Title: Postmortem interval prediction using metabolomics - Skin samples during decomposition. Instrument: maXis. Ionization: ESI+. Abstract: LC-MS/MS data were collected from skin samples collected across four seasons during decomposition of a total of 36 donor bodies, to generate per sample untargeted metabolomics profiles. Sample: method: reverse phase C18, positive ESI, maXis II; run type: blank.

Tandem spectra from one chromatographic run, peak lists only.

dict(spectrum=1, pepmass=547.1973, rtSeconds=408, masses=[127.152, 147.057, 159.104, 189.046, 201.068, 201.110, 221.069, 229.914, 231.087, 233.080, 237.906, 242.227, 251.159, 261.196, 273.196, 327.233, 327.274, 329.121, 337.042, 337.101, 338.047, 338.104, 340.049, 341.958, 345.215, 359.202, 381.256, 403.180, 451.231, 455.321, 473.305, 474.294, 505.104, 545.378], heights=[7, 6, 5, 3, 5, 10, 4, 5, 4, 24, 4, 4, 4, 4, 7, 4, 4, 3, 7, 100, 3, 31, 4, 4, 5, 4, 4, 4, 3, 5, 7, 3, 4, 4])

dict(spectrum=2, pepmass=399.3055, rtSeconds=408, masses=[88.114, 233.024, 311.041, 321.205, 337.066, 337.102, 338.096, 339.216, 397.230, 397.278, 399.300], heights=[10, 9, 5, 6, 12, 12, 10, 11, 12, 5, 100])

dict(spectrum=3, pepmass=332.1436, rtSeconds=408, masses=[105.034, 149.057, 150.071, 152.091, 167.993, 175.116, 313.278, 315.090], heights=[18, 100, 15, 7, 13, 7, 7, 12])

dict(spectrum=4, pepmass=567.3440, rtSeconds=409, masses=[254.063, 255.119, 293.213, 295.141, 337.105, 348.153, 350.113, 359.203, 362.045, 365.136, 381.229, 387.267, 396.291, 397.077, 441.166, 441.218, 495.240, 495.300, 503.157, 506.319, 509.324, 511.092, 532.313, 553.422, 562.350, 564.815, 565.355, 567.349], heights=[2, 3, 2, 2, 1, 2, 2, 1, 1, 2, 1, 2, 2, 2, 3, 2, 3, 3, 2, 1, 2, 2, 2, 4, 1, 2, 2, 100])

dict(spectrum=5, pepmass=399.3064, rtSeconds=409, masses=[88.116, 226.032, 279.211, 304.132, 337.085, 337.125, 340.112, 379.167, 399.303], heights=[13, 10, 8, 10, 7, 9, 10, 8, 100])

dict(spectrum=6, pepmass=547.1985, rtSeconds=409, masses=[85.099, 101.063, 111.035, 129.051, 133.961, 183.087, 201.113, 233.068, 233.109, 234.072, 255.185, 273.201, 274.206, 327.268, 329.156, 337.101, 338.115, 339.119, 344.987, 347.268, 401.218, 438.209, 473.311, 474.333, 519.102, 545.305], heights=[3, 4, 5, 4, 4, 5, 11, 7, 6, 6, 5, 4, 3, 4, 7, 100, 18, 3, 3, 3, 3, 3, 4, 3, 4, 4])

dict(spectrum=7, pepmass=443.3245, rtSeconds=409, masses=[89.064, 101.073, 163.033, 163.080, 179.061, 201.094, 217.078, 233.085, 235.122, 259.011, 287.083, 315.104, 329.110, 331.232, 348.154, 381.267, 389.150, 427.258], heights=[96, 97, 76, 84, 27, 100, 73, 94, 61, 78, 84, 57, 49, 60, 57, 58, 63, 52])

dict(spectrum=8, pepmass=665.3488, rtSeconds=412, masses=[175.142, 215.150, 241.129, 281.112, 293.219, 306.149, 307.149, 308.159, 309.166, 315.178, 321.223, 334.181, 337.065, 337.110, 338.095, 339.267, 349.192, 353.121, 354.090, 355.278, 366.141, 381.248, 381.271, 433.928, 451.252, 455.162, 455.242, 469.087, 532.334, 535.292, 547.246, 581.170, 582.249, 662.428, 663.434, 665.341], heights=[4, 9, 6, 4, 9, 3, 5, 6, 4, 6, 4, 5, 4, 19, 4, 6, 8, 6, 4, 5, 5, 3, 4, 3, 6, 4, 6, 4, 9, 5, 5, 6, 4, 11, 6, 100])

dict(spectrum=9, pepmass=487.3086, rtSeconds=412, masses=[165.068, 172.042, 173.067, 215.032, 217.080, 233.073, 243.038, 253.985, 261.014, 263.047, 263.164, 264.049, 287.092, 312.096, 313.106, 319.065, 319.111, 319.153, 320.112, 326.050, 337.120, 341.279, 365.175, 375.082, 375.173, 376.176, 416.200, 427.294, 431.231, 432.242, 450.250, 469.386, 470.335, 484.489, 485.260, 485.314], heights=[23, 20, 14, 26, 11, 22, 20, 20, 32, 57, 20, 22, 11, 22, 7, 8, 81, 24, 21, 18, 17, 29, 16, 20, 89, 24, 26, 17, 100, 21, 14, 16, 16, 35, 27, 36])

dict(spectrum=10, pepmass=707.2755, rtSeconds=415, masses=[111.024, 129.031, 177.106, 201.111, 206.889, 261.110, 326.926, 337.105, 338.110, 351.292, 364.997, 365.042, 365.134, 366.103, 366.143, 367.155, 395.201, 395.262, 395.295, 396.239, 409.040, 516.210, 567.358, 568.356, 611.402, 703.435, 705.504], heights=[4, 6, 7, 5, 4, 4, 4, 27, 4, 5, 3, 4, 100, 6, 37, 3, 3, 10, 5, 4, 4, 4, 4, 4, 7, 4, 7])

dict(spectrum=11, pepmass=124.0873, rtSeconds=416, masses=[108.070, 124.088], heights=[17, 100])

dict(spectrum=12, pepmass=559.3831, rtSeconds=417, masses=[183.078, 201.112, 233.083, 245.195, 255.197, 273.148, 273.202, 325.028, 330.158, 337.081, 346.267, 347.215, 351.189, 366.127, 383.196, 401.221, 411.282, 431.084, 454.239, 473.320, 557.388, 557.442, 559.375], heights=[3, 4, 9, 4, 12, 3, 4, 2, 2, 3, 5, 5, 6, 4, 4, 4, 3, 3, 4, 5, 3, 2, 100])

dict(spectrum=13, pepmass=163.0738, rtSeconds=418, masses=[105.035, 106.038, 107.075, 148.067], heights=[100, 42, 67, 67])

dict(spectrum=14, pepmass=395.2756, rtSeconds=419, masses=[105.038, 125.101, 171.124, 177.147, 189.098, 227.163, 242.209, 253.136, 269.095, 269.235, 276.273, 289.293, 293.680, 303.195, 313.160, 331.081, 331.196, 337.097, 338.112, 339.115, 347.200, 353.283, 355.243, 393.219, 393.279, 395.274], heights=[9, 6, 9, 7, 7, 8, 6, 7, 11, 5, 9, 8, 4, 4, 16, 12, 11, 53, 7, 6, 8, 7, 9, 5, 11, 100])

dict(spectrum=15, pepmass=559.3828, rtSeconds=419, masses=[201.117, 212.977, 217.064, 227.074, 233.055, 256.090, 273.094, 280.137, 312.229, 323.062, 327.226, 327.262, 337.106, 338.111, 339.990, 341.158, 341.268, 341.890, 348.700, 349.185, 354.070, 371.952, 401.203, 473.281, 517.350, 525.207, 545.372, 550.716, 550.841], heights=[56, 57, 22, 56, 62, 69, 43, 60, 62, 72, 57, 68, 53, 63, 31, 49, 49, 21, 26, 18, 38, 62, 71, 72, 100, 24, 75, 38, 50])

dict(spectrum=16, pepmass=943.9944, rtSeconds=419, masses=[217.070, 242.186, 347.121, 365.113, 382.043, 507.155, 631.117, 655.347, 762.873, 790.338, 845.889, 881.746, 943.992], heights=[4, 6, 19, 13, 9, 12, 8, 13, 9, 6, 12, 7, 100])

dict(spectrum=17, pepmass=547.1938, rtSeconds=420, masses=[101.052, 111.045, 183.097, 197.111, 201.073, 201.121, 231.208, 233.079, 234.061, 234.084, 246.931, 247.892, 255.096, 255.169, 255.202, 262.054, 263.040, 267.120, 273.208, 279.049, 285.072, 299.223, 327.239, 328.269, 337.000, 337.106, 338.110, 338.152, 339.114, 365.130, 366.796, 401.204, 478.293, 509.264, 544.409, 545.261], heights=[6, 5, 3, 4, 4, 15, 5, 27, 4, 4, 4, 4, 5, 6, 5, 5, 9, 4, 6, 4, 4, 4, 10, 8, 5, 100, 25, 3, 7, 4, 4, 4, 5, 5, 4, 5])

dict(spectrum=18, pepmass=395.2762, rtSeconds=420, masses=[93.066, 155.174, 163.147, 189.170, 195.132, 229.181, 267.165, 282.248, 336.137, 336.202, 337.096, 338.105, 339.173, 349.168, 355.189, 378.214, 393.201, 393.305], heights=[41, 42, 42, 38, 34, 34, 40, 42, 21, 39, 100, 40, 38, 41, 32, 20, 35, 47])

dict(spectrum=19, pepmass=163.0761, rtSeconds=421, masses=[105.033, 163.076], heights=[19, 100])

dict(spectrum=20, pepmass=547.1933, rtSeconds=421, masses=[111.045, 129.050, 133.961, 183.092, 184.959, 194.096, 201.073, 201.112, 202.123, 215.132, 233.075, 233.121, 255.191, 256.212, 263.082, 273.200, 311.090, 319.087, 327.241, 327.291, 328.203, 328.247, 330.159, 334.848, 337.105, 338.098, 339.936, 345.249, 346.246, 401.213, 455.202, 455.265, 473.217, 473.315, 474.309, 545.405], heights=[7, 10, 4, 5, 4, 4, 4, 16, 10, 4, 12, 4, 21, 5, 6, 4, 4, 4, 28, 5, 7, 8, 4, 5, 100, 15, 4, 9, 5, 12, 4, 4, 5, 14, 4, 4])

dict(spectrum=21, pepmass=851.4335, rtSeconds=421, masses=[156.102, 228.897, 246.900, 269.175, 315.934, 319.929, 337.102, 337.129, 354.904, 365.145, 379.116, 451.974, 471.019, 491.302, 492.252, 501.000, 509.333, 563.957, 569.161, 586.953, 600.289, 637.324, 638.310, 675.909, 695.958, 715.782, 807.895, 808.004, 808.933, 809.017, 810.008, 817.412, 831.445, 839.892, 849.838, 851.429], heights=[4, 2, 3, 3, 2, 3, 3, 5, 2, 3, 4, 3, 4, 2, 5, 2, 3, 3, 4, 3, 3, 2, 4, 3, 2, 2, 5, 19, 5, 3, 3, 2, 3, 2, 2, 100])

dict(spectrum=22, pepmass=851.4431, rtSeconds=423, masses=[184.884, 227.927, 245.932, 248.871, 262.910, 297.928, 319.929, 320.914, 323.232, 337.052, 354.957, 437.121, 449.964, 458.775, 507.332, 509.242, 544.948, 551.256, 582.292, 590.224, 636.974, 655.996, 675.968, 676.961, 723.359, 807.814, 807.861, 808.006, 808.998, 809.731, 811.442, 819.587, 838.252, 847.915, 849.911, 851.452], heights=[6, 7, 12, 6, 6, 7, 5, 8, 9, 10, 11, 5, 8, 7, 5, 8, 7, 6, 5, 8, 9, 6, 6, 8, 9, 11, 12, 36, 20, 5, 8, 9, 6, 6, 8, 100])

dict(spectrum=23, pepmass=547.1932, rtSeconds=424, masses=[128.971, 129.051, 147.072, 166.944, 195.099, 201.117, 202.114, 233.040, 233.076, 235.180, 294.206, 311.149, 320.910, 328.239, 328.989, 329.152, 329.246, 337.045, 337.100, 337.286, 338.103, 338.863, 339.102, 345.143, 346.266, 346.305, 348.323, 351.006, 365.127, 376.274, 403.282, 458.265, 460.046, 493.020, 545.366], heights=[6, 7, 7, 6, 6, 11, 6, 8, 31, 3, 5, 5, 4, 13, 6, 6, 6, 9, 100, 4, 13, 4, 11, 6, 6, 5, 4, 5, 4, 7, 4, 4, 4, 6, 4])

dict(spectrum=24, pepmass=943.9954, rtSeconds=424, masses=[256.921, 289.106, 320.188, 325.210, 335.005, 337.074, 337.101, 338.074, 338.118, 357.197, 365.080, 365.918, 436.276, 468.967, 509.252, 566.355, 708.234, 885.135, 922.836, 942.442], heights=[60, 44, 60, 47, 40, 41, 62, 34, 100, 45, 66, 45, 47, 33, 38, 79, 51, 60, 42, 16])

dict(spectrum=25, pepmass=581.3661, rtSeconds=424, masses=[125.095, 149.052, 230.916, 232.901, 243.949, 245.186, 261.063, 267.156, 268.154, 270.063, 280.204, 282.136, 337.050, 337.099, 338.068, 339.080, 363.261, 365.121, 413.125, 423.144, 432.118, 461.765, 483.387, 509.224, 545.216, 579.121, 579.329, 579.362, 581.358], heights=[5, 4, 5, 4, 6, 2, 3, 14, 4, 3, 4, 2, 7, 11, 3, 5, 2, 6, 2, 6, 2, 1, 4, 4, 2, 3, 10, 5, 100])

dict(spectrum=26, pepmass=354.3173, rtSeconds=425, masses=[96.007, 113.075, 121.074, 181.087, 245.230, 293.028, 309.106, 313.287, 314.297, 331.219, 331.308, 332.301, 339.210, 347.186, 350.280, 352.128, 352.318], heights=[20, 62, 32, 27, 23, 16, 25, 19, 29, 17, 100, 21, 9, 33, 21, 21, 17])

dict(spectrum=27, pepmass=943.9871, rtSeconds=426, masses=[195.089, 237.140, 327.217, 339.117, 366.158, 383.252, 451.891, 475.324, 514.998, 533.211, 607.965, 615.394, 660.076, 664.383, 667.134, 697.264, 821.196, 910.001, 918.149, 944.001], heights=[12, 26, 15, 13, 14, 16, 18, 12, 11, 10, 17, 14, 9, 8, 6, 17, 12, 15, 13, 100])

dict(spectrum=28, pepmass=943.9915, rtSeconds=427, masses=[242.967, 275.210, 339.215, 365.146, 439.184, 445.063, 507.131, 511.320, 525.230, 529.235, 530.134, 570.315, 571.129, 586.734, 628.080, 630.961, 707.377, 941.517, 943.987], heights=[20, 18, 22, 13, 13, 12, 18, 7, 21, 10, 8, 13, 20, 18, 5, 12, 8, 9, 100])

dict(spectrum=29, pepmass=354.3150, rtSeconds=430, masses=[139.153, 189.003, 189.975, 222.049, 230.143, 258.211, 265.236, 267.004, 267.253, 313.273, 314.292, 324.039, 331.304, 332.302, 333.290, 338.327, 349.309, 354.320], heights=[24, 22, 25, 50, 10, 18, 18, 18, 22, 31, 22, 21, 100, 36, 7, 28, 17, 87])

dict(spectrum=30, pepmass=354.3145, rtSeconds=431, masses=[114.094, 115.047, 117.068, 131.075, 200.053, 217.162, 233.088, 269.054, 313.228, 313.279, 316.327, 331.296, 332.290, 333.280, 337.264, 349.289, 354.312], heights=[47, 35, 44, 23, 31, 38, 23, 52, 41, 82, 10, 86, 68, 35, 19, 29, 100])

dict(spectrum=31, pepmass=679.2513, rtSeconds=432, masses=[337.026, 337.103, 338.109, 365.133, 366.138], heights=[5, 57, 12, 100, 21])

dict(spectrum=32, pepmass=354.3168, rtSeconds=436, masses=[131.079, 313.259, 330.907, 331.229, 331.307, 332.231, 332.287, 332.309, 341.156, 352.089, 352.359], heights=[22, 20, 37, 43, 100, 18, 16, 39, 13, 12, 18])

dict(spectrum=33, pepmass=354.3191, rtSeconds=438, masses=[97.092, 99.058, 132.087, 147.078, 157.127, 231.152, 247.250, 299.060, 313.292, 314.157, 314.291, 315.289, 331.273, 331.301, 332.296, 349.299, 352.219], heights=[35, 41, 37, 34, 29, 48, 28, 60, 29, 45, 39, 43, 83, 100, 52, 17, 22])

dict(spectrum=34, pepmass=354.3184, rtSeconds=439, masses=[115.076, 117.075, 121.073, 217.086, 222.056, 227.123, 265.239, 293.264, 310.843, 313.270, 313.298, 314.270, 314.309, 318.684, 331.304, 332.283, 332.317, 332.382, 333.078, 333.272, 333.296, 338.346, 350.304, 352.144, 354.322], heights=[20, 12, 8, 7, 11, 14, 22, 13, 9, 29, 28, 15, 3, 3, 96, 34, 27, 4, 7, 7, 8, 6, 9, 7, 100])

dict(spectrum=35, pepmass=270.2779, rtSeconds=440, masses=[102.094, 127.108, 131.968, 177.114, 211.207, 229.206, 234.199, 258.055], heights=[94, 57, 100, 81, 83, 64, 52, 57])

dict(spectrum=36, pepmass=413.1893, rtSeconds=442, masses=[272.969, 273.026, 274.032, 275.035, 291.005, 291.032, 314.059, 328.333, 331.221, 337.109, 344.225, 379.191, 395.270, 411.373], heights=[21, 100, 21, 10, 8, 20, 9, 6, 7, 4, 11, 9, 6, 7])

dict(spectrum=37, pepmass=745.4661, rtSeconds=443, masses=[101.082, 129.059, 176.914, 183.110, 201.114, 255.123, 255.192, 256.143, 259.176, 273.214, 313.316, 327.233, 329.171, 330.159, 355.295, 357.295, 365.139, 382.920, 401.186, 401.212, 402.240, 413.170, 455.293, 467.162, 473.316, 527.360, 529.273, 545.361, 546.394, 601.318, 630.321, 673.369, 673.419, 674.401, 727.451, 741.546], heights=[27, 36, 18, 31, 100, 15, 61, 16, 17, 14, 22, 51, 29, 21, 19, 20, 31, 16, 34, 55, 30, 17, 31, 21, 40, 15, 23, 19, 16, 20, 23, 33, 34, 18, 31, 14])

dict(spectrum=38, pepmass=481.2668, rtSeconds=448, masses=[80.948, 133.071, 185.109, 189.090, 212.144, 233.108, 240.099, 247.072, 249.035, 253.070, 258.080, 273.020, 279.041, 340.962, 340.994, 341.030, 341.059, 341.110, 342.111, 343.113, 343.268, 368.221, 413.207, 414.192, 417.074, 417.351, 465.296, 479.296, 481.264], heights=[5, 6, 17, 3, 5, 4, 5, 5, 7, 5, 5, 7, 6, 6, 5, 5, 11, 51, 4, 2, 2, 3, 8, 3, 4, 5, 4, 4, 100])

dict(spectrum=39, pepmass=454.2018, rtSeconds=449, masses=[251.047, 273.022, 274.044, 413.185, 414.187, 415.163], heights=[3, 13, 3, 100, 32, 4])

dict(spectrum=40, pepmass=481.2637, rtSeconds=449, masses=[171.117, 185.106, 187.102, 187.129, 211.170, 215.006, 230.853, 252.057, 337.082, 338.106, 340.929, 341.068, 341.108, 342.117, 343.116, 413.139, 413.198, 413.245, 414.217, 434.847, 462.961, 463.210, 479.244, 479.263, 479.294, 481.260], heights=[3, 7, 3, 6, 4, 5, 3, 5, 3, 4, 4, 14, 47, 13, 4, 4, 14, 2, 2, 3, 3, 5, 4, 5, 3, 100])
